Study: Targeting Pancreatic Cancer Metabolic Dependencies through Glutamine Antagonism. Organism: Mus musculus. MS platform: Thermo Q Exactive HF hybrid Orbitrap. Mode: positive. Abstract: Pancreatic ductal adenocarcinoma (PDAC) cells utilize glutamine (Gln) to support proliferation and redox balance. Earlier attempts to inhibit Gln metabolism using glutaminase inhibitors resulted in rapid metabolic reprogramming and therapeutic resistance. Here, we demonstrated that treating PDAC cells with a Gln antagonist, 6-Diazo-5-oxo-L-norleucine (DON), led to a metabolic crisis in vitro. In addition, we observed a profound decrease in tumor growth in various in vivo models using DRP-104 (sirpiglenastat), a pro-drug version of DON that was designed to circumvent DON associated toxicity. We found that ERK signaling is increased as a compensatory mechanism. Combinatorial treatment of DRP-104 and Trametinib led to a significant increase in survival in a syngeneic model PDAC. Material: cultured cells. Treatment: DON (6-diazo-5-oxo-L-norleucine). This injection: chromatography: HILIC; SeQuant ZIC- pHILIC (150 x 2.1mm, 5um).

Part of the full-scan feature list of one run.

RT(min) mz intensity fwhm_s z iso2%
2.41 487.5833 2.1e5 25 - -
2.41 838.6293 1.9e5 42 1 -
2.41 676.4883 1.8e5 25 1 -
2.41 818.6031 1.7e5 25 1 -
2.41 754.5725 1.6e5 35 1 -
2.41 340.3570 1.5e5 33 - -
2.41 310.0413 1.5e5 20 - -
2.41 379.3199 1.4e5 27 - -
2.41 78.0126 1.4e5 12 - -
2.41 748.5254 1.3e5 29 - -
2.41 824.6500 1.1e5 23 - -
2.41 338.2290 1.1e5 26 - -
2.41 664.5262 1.1e5 25 - -
2.41 419.3148 1.0e5 14 - -
2.41 817.6483 1.0e5 21 - -
2.41 261.1481 9.8e4 12 - -
2.41 776.5783 9.1e4 21 - -
2.41 583.5282 8.8e4 18 - -
2.41 681.4817 8.7e4 21 - -
2.41 121.9113 8.6e4 42 - -
2.41 803.6694 8.4e4 22 - -
2.41 389.2678 8.2e4 12 - -
2.41 78.0038 7.3e4 20 - -
2.41 403.2317 7.3e4 10 - -
2.41 318.2278 7.0e4 8 - -
2.41 774.5629 6.1e4 20 - -
2.41 735.6071 5.7e4 14 - -
2.44 766.5722 2.3e5 45 1 -
2.44 487.5734 2.1e5 23 - -
2.44 754.5367 1.9e5 35 1 -
2.44 360.3464 1.7e5 31 - -
2.44 716.5220 1.6e5 34 1 -
2.44 675.5413 1.5e5 23 - -
2.44 78.0350 1.4e5 46 - -
2.44 383.3299 1.4e5 35 - -
2.44 769.5555 1.1e5 60 - -
2.44 846.6563 1.1e5 46 - -
2.44 850.2492 1.0e5 12 1 67
2.44 429.3720 9.7e4 23 - -
2.44 362.3339 8.9e4 32 - -
2.44 381.2993 8.6e4 28 - -
2.44 121.8899 8.5e4 27 - -
2.44 462.4144 8.2e4 21 - -
2.44 354.3075 8.2e4 20 - -
2.44 368.3878 7.7e4 14 - -
2.44 78.0203 7.2e4 23 - -
2.44 78.0030 6.8e4 23 - -
2.44 674.5102 6.8e4 30 - -
2.44 345.3357 6.7e4 12 - -
2.44 804.6070 6.5e4 14 - -
2.48 834.5984 2.2e5 32 1 -
2.48 730.5717 2.1e5 153 1 -
2.48 800.6145 2.1e5 40 1 -
2.48 482.4036 2.1e5 34 1 -
2.48 78.0343 1.6e5 40 - -
2.48 319.2990 1.5e5 23 - -
2.48 818.6251 1.5e5 29 - -
2.48 435.3676 1.4e5 30 - -
2.48 759.6073 1.3e5 39 - -
2.48 820.6179 1.2e5 28 1 -
2.48 121.8492 1.2e5 32 - -
2.48 121.9377 1.1e5 50 - -
2.48 78.0171 1.1e5 47 - -
2.48 742.5359 1.0e5 15 - -
2.48 815.6945 9.6e4 32 - -
2.48 644.5801 9.1e4 50 - -
2.48 606.4480 8.6e4 35 - -
2.48 265.2521 8.4e4 34 - -
2.48 487.3999 8.0e4 29 - -
2.48 487.7565 7.7e4 42 - -
2.48 78.0277 7.6e4 31 - -
2.48 77.9778 6.5e4 39 - -
2.48 75.0447 6.4e4 16 - -
2.48 764.5768 6.0e4 16 - -
2.48 121.8275 5.2e4 19 - -
2.48 401.3618 5.1e4 17 - -
2.51 78.0243 2.3e5 15 - -
2.51 719.5409 2.2e5 45 - -
2.51 680.4783 1.8e5 23 - -
2.51 766.5362 1.8e5 25 1 -
2.51 185.0765 1.7e5 29 - -
2.51 704.5562 1.7e5 39 1 -
2.51 833.5860 1.4e5 27 - -
2.51 378.3568 1.4e5 26 - -
2.51 770.5670 1.1e5 43 - -
2.51 420.3666 1.1e5 27 - -
2.51 121.8735 1.0e5 18 - -
2.51 690.5049 9.8e4 38 - -
2.51 415.3410 9.4e4 19 - -
2.51 714.5413 8.8e4 22 - -
2.51 78.0188 8.7e4 23 - -
2.51 375.3095 8.5e4 29 - -
2.51 689.5570 8.3e4 25 - -
2.51 121.9047 8.1e4 48 - -
2.51 828.6814 8.0e4 23 - -
2.51 75.0440 7.8e4 21 - -
2.51 121.9270 5.4e4 25 - -
2.54 441.3537 2.4e5 53 - -
2.54 373.3303 2.3e5 30 - -
2.54 768.5532 2.0e5 41 - -
